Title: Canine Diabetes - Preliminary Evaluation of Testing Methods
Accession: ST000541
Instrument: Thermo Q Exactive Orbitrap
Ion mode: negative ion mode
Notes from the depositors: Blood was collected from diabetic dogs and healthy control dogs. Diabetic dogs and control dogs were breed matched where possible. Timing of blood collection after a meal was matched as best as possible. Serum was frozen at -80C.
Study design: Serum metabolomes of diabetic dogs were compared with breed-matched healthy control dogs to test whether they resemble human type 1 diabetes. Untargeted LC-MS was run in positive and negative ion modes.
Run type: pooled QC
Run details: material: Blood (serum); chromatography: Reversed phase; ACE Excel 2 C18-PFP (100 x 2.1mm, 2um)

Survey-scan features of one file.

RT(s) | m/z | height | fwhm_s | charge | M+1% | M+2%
513 | 413.1176 | 1.2e5 | 2 | - | - | -
513 | 209.0584 | 6.9e5 | 2 | 1 | 9 | 31
513 | 385.1177 | 6.6e5 | 2 | 1 | 17 | 3
513 | 263.0511 | 5.8e5 | 3 | 1 | 11 | -
513 | 391.1351 | 4.4e5 | 2 | 1 | 21 | -
513 | 231.0405 | 3.5e5 | 2 | - | - | -
513 | 241.0694 | 3.0e5 | 2 | 1 | 6 | -
513 | 271.0585 | 1.8e5 | 2 | - | - | -
513 | 240.9809 | 1.2e5 | 3 | - | - | -
513 | 401.0907 | 9.9e4 | 1 | 1 | 16 | -
513 | 233.0379 | 9.6e4 | 2 | - | - | -
514 | 325.0214 | 2.7e5 | 3 | 1 | 12 | -
514 | 215.0922 | 3.2e5 | 2 | 1 | 11 | -
514 | 175.0973 | 1.4e5 | 14 | - | - | -
515 | 372.1119 | 1.4e5 | 2 | 1 | 19 | -
515 | 197.0818 | 4.5e5 | 2 | 1 | 10 | -
515 | 135.9710 | 1.0e5 | 62 | - | - | -
516 | 96.9693 | 4.8e5 | 8 | - | - | -
516 | 158.9786 | 2.1e5 | 15 | 1 | 13 | -
516 | 166.9241 | 2.0e5 | 5 | - | - | -
516 | 304.9137 | 1.1e5 | 4 | - | - | -
516 | 140.9862 | 9.9e4 | 60 | - | - | -
516 | 336.0723 | 9.4e4 | 2 | 1 | 13 | -
516 | 180.8997 | 9.8e4 | 4 | - | - | -
516 | 164.9273 | 6.1e5 | 5 | - | - | -
516 | 242.9432 | 4.9e5 | 5 | - | - | -
516 | 178.9488 | 1.1e5 | 5 | - | - | -
517 | 285.0954 | 6.0e5 | 2 | 1 | 11 | 3
517 | 347.0657 | 1.5e5 | 2 | 1 | 15 | -
517 | 79.9564 | 1.3e5 | 1 | - | - | -
517 | 253.0845 | 1.2e5 | 2 | 1 | 17 | 47
517 | 248.9601 | 1.5e5 | 4 | - | - | -
517 | 277.1552 | 9.2e4 | 2 | - | - | -
517 | 247.0823 | 1.5e5 | 2 | - | - | -
518 | 271.9845 | 1.9e5 | 2 | - | - | -
518 | 361.2229 | 2.2e5 | 2 | 1 | 18 | -
518 | 172.8306 | 9.7e4 | 1 | - | - | -
519 | 231.1235 | 3.4e5 | 2 | 1 | 17 | -
519 | 317.9684 | 2.0e5 | 4 | - | - | -
519 | 92.0250 | 1.9e5 | 12 | - | - | -
519 | 238.8581 | 1.2e5 | 4 | - | - | -
519 | 158.8465 | 7.1e5 | 3 | - | - | -
519 | 458.9741 | 4.6e5 | 3 | - | - | -
519 | 245.0482 | 3.9e5 | 4 | - | - | -
519 | 166.8335 | 3.8e5 | 3 | - | - | -
519 | 256.9888 | 1.6e5 | 5 | - | - | -
519 | 312.8799 | 1.3e5 | 1 | - | - | -
519 | 607.0022 | 1.2e5 | 3 | - | - | -
519 | 259.8157 | 1.1e5 | 2 | - | - | -
520 | 192.0660 | 6.9e5 | 2 | 1 | 17 | -
520 | 420.0790 | 6.0e5 | 3 | 1 | 24 | -
520 | 255.9974 | 4.4e5 | 5 | - | - | -
520 | 257.8182 | 2.5e5 | 2 | - | - | -
520 | 332.9367 | 2.5e5 | 5 | - | - | -
520 | 436.0738 | 2.0e5 | 3 | - | - | -
520 | 398.9989 | 3.5e5 | 4 | - | - | -
520 | 255.8217 | 2.5e5 | 2 | - | - | -
520 | 189.8577 | 1.8e5 | 3 | - | - | -
520 | 422.0589 | 1.3e5 | 1 | - | - | -
520 | 198.8077 | 1.3e5 | 1 | - | - | -
520 | 526.9627 | 1.2e5 | 4 | - | - | -
520 | 81.9520 | 9.6e4 | 1 | - | - | -
520 | 201.8025 | 3.6e5 | 2 | - | - | -
520 | 187.8597 | 2.6e5 | 3 | - | - | -
520 | 384.9519 | 2.5e5 | 5 | - | - | -
520 | 246.9628 | 2.3e5 | 6 | - | - | -
520 | 193.8145 | 1.9e5 | 2 | - | - | -
520 | 406.0643 | 1.0e5 | 2 | - | - | -
520 | 398.0060 | 6.3e5 | 4 | - | - | -
520 | 392.0479 | 4.7e5 | 3 | 1 | 23 | -
520 | 600.9834 | 1.8e5 | 3 | 1 | 22 | -
520 | 171.9825 | 1.5e5 | 3 | - | - | -
520 | 306.9365 | 1.5e5 | 5 | - | - | -
520 | 165.8364 | 9.8e4 | 3 | - | - | -
520 | 244.9656 | 6.1e5 | 6 | - | - | -
520 | 464.9903 | 1.8e5 | 4 | - | - | -
520 | 190.0144 | 1.7e5 | 4 | - | - | -
520 | 106.0407 | 1.2e5 | 1 | - | - | -
520 | 318.9612 | 1.1e5 | 3 | - | - | -
521 | 187.2737 | 1.4e5 | 1 | - | - | -
521 | 172.8310 | 9.7e4 | 2 | - | - | -
521 | 159.1025 | 4.4e5 | 2 | - | - | -
521 | 170.8329 | 1.6e5 | 5 | - | - | -
522 | 194.0814 | 1.8e5 | 2 | - | - | -
522 | 322.9815 | 4.2e5 | 7 | 1 | 11 | -
522 | 145.0869 | 1.2e5 | 2 | - | - | -
523 | 361.2230 | 5.9e5 | 3 | 1 | 19 | -
523 | 259.1183 | 4.0e5 | 2 | 1 | 13 | -
523 | 241.0172 | 2.1e5 | 4 | 1 | 16 | -
523 | 271.9842 | 1.7e5 | 5 | - | - | -
523 | 275.1500 | 4.1e5 | 2 | 1 | 16 | -
523 | 304.9136 | 1.0e5 | 4 | - | - | -
524 | 261.1345 | 9.4e4 | 2 | - | - | -
524 | 233.0427 | 2.4e5 | 3 | - | - | -
525 | 255.1239 | 2.6e5 | 2 | - | - | -
525 | 172.0697 | 1.2e5 | 5 | - | - | -
525 | 228.9936 | 1.2e5 | 16 | - | - | -
525 | 149.0244 | 1.0e5 | 2 | - | - | -
525 | 71.0491 | 2.5e5 | 1 | - | - | -
525 | 229.1080 | 1.6e5 | 3 | - | - | -
525 | 239.0530 | 9.3e4 | 4 | - | - | -
525 | 525.1929 | 2.0e5 | 2 | 1 | 23 | -
525 | 162.9823 | 1.4e5 | 83 | - | - | -
525 | 427.1039 | 1.3e5 | 2 | 1 | 23 | -
525 | 243.1228 | 1.3e5 | 3 | - | - | -
525 | 307.0789 | 1.1e5 | 2 | - | - | -
525 | 691.2848 | 1.0e5 | 1 | - | - | -
525 | 457.2055 | 7.7e5 | 2 | 1 | 24 | 3
525 | 263.1134 | 7.3e5 | 2 | 1 | 13 | -
525 | 275.0664 | 4.8e5 | 2 | 1 | 12 | 35
525 | 343.0544 | 1.5e5 | 2 | - | - | -
525 | 307.0039 | 1.4e5 | 2 | - | - | -
525 | 103.0759 | 1.4e5 | 2 | - | - | -
525 | 587.1629 | 1.3e5 | 2 | - | - | -
526 | 353.0828 | 6.3e5 | 2 | 1 | 14 | -
526 | 519.1754 | 3.7e5 | 2 | 1 | 27 | -
526 | 182.9885 | 3.6e5 | 22 | - | - | -
526 | 415.0536 | 2.1e5 | 3 | 1 | 15 | -
526 | 170.8707 | 1.8e5 | 2 | - | - | -
526 | 337.0374 | 1.6e5 | 3 | - | - | -
526 | 315.0844 | 1.3e5 | 2 | - | - | -
526 | 172.8678 | 1.1e5 | 2 | - | - | -
526 | 171.1027 | 6.4e5 | 2 | 1 | 9 | -
526 | 317.0328 | 2.8e5 | 2 | 1 | 17 | -
526 | 397.1496 | 1.6e5 | 2 | 1 | 27 | -
526 | 175.0246 | 1.2e5 | 2 | - | - | -
526 | 274.0698 | 1.9e5 | 2 | - | - | -
527 | 187.0974 | 1.3e5 | 5 | - | - | -
527 | 264.0874 | 9.3e4 | 2 | 1 | 15 | -
527 | 285.1338 | 1.4e5 | 3 | 1 | 17 | -
527 | 180.8996 | 1.1e5 | 29 | - | - | -
528 | 304.9138 | 1.2e5 | 24 | - | - | -
528 | 88.0036 | 1.2e5 | 21 | - | - | -
528 | 317.1139 | 3.9e5 | 2 | 1 | 16 | 3
528 | 106.0409 | 1.6e5 | 28 | - | - | -
529 | 96.9693 | 4.6e5 | 30 | - | - | -
529 | 146.9386 | 4.0e5 | 25 | - | - | -
529 | 100.0037 | 1.0e5 | 28 | - | - | -
529 | 164.9272 | 6.2e5 | 25 | - | - | -
529 | 166.9243 | 2.0e5 | 25 | - | - | -
529 | 190.9284 | 6.0e5 | 30 | - | - | -
529 | 171.1027 | 3.7e5 | 2 | 1 | 10 | -
529 | 164.9569 | 1.3e5 | 30 | - | - | -
530 | 211.0975 | 9.1e4 | 2 | 1 | 14 | -
530 | 323.0746 | 3.7e5 | 2 | 1 | 16 | -
530 | 277.0691 | 1.6e5 | 2 | 1 | 14 | -
530 | 339.0394 | 1.5e5 | 2 | 1 | 13 | -
530 | 175.9595 | 1.8e5 | 31 | - | - | -
531 | 144.0124 | 1.8e5 | 2 | 1 | 5 | 5
531 | 152.9785 | 1.6e5 | 25 | - | - | -
531 | 242.9432 | 5.3e5 | 24 | - | - | -
531 | 200.1291 | 3.3e5 | 2 | 1 | 12 | -
531 | 175.0247 | 1.1e5 | 2 | - | - | -
532 | 201.1132 | 2.7e5 | 3 | 1 | 10 | -
533 | 261.1341 | 3.2e5 | 2 | 1 | 15 | -
533 | 280.9929 | 3.2e5 | 2 | 1 | 12 | 96
533 | 269.1391 | 1.6e5 | 2 | 1 | 16 | -
533 | 189.1131 | 1.2e5 | 2 | 1 | 11 | -
533 | 397.1499 | 4.5e5 | 3 | 1 | 22 | 5
533 | 214.1447 | 1.4e5 | 2 | 1 | 11 | -
534 | 236.0926 | 7.2e5 | 2 | 1 | 12 | 1
534 | 257.1393 | 1.8e5 | 2 | 1 | 14 | -
535 | 153.0920 | 4.5e5 | 3 | 1 | 10 | -
535 | 310.9307 | 9.8e4 | 23 | - | - | -
535 | 217.1443 | 1.1e5 | 2 | 1 | 11 | -
535 | 361.2230 | 1.8e5 | 3 | 1 | 20 | -
536 | 371.1068 | 1.0e5 | 2 | 1 | 21 | -
536 | 171.1027 | 1.8e5 | 2 | 1 | 10 | -
537 | 211.0611 | 4.9e5 | 3 | 1 | 10 | -
537 | 245.0486 | 3.7e5 | 3 | 1 | 12 | 5
537 | 233.0429 | 3.1e5 | 2 | 1 | 11 | -
537 | 159.1025 | 1.8e5 | 2 | 1 | 10 | -
537 | 140.9862 | 1.1e5 | 25 | - | - | -
537 | 348.2025 | 1.1e5 | 2 | 1 | 19 | -
537 | 150.0560 | 1.0e5 | 2 | - | - | -
537 | 262.0330 | 1.7e5 | 2 | 1 | 11 | -
537 | 199.0974 | 1.9e5 | 2 | 1 | 11 | -
538 | 207.0637 | 2.2e5 | 2 | 1 | 8 | -
538 | 141.0922 | 1.4e5 | 2 | 1 | 9 | -
538 | 189.1131 | 3.0e5 | 2 | 1 | 10 | -
540 | 385.1688 | 5.8e5 | 7 | 1 | 22 | 5
540 | 229.1079 | 3.1e5 | 2 | 1 | 10 | -
540 | 231.1236 | 1.3e5 | 2 | 1 | 13 | -
540 | 219.0638 | 1.1e5 | 2 | - | - | -
541 | 361.2230 | 7.4e5 | 5 | 1 | 17 | 3
541 | 325.1421 | 6.8e5 | 2 | 1 | 14 | 32
541 | 419.1233 | 2.9e5 | 2 | 1 | 18 | -
541 | 347.1240 | 2.6e5 | 2 | 1 | 17 | 37
541 | 269.1394 | 2.1e5 | 2 | 1 | 17 | -
541 | 425.1405 | 1.6e5 | 2 | 1 | 20 | -
541 | 171.0663 | 2.6e5 | 3 | 1 | 7 | -
541 | 273.1344 | 1.3e5 | 2 | - | - | -
541 | 141.0922 | 2.7e5 | 2 | 1 | 8 | -
541 | 248.9602 | 1.6e5 | 25 | - | - | -
541 | 207.0638 | 2.3e5 | 2 | 1 | 7 | -
541 | 173.1182 | 1.8e5 | 2 | 1 | 11 | -
542 | 264.1240 | 1.4e5 | 2 | 1 | 10 | -
542 | 93.0075 | 1.2e5 | 11 | - | - | -
542 | 195.0660 | 1.1e5 | 3 | 1 | 12 | -
542 | 405.1762 | 1.5e5 | 2 | 1 | 18 | -
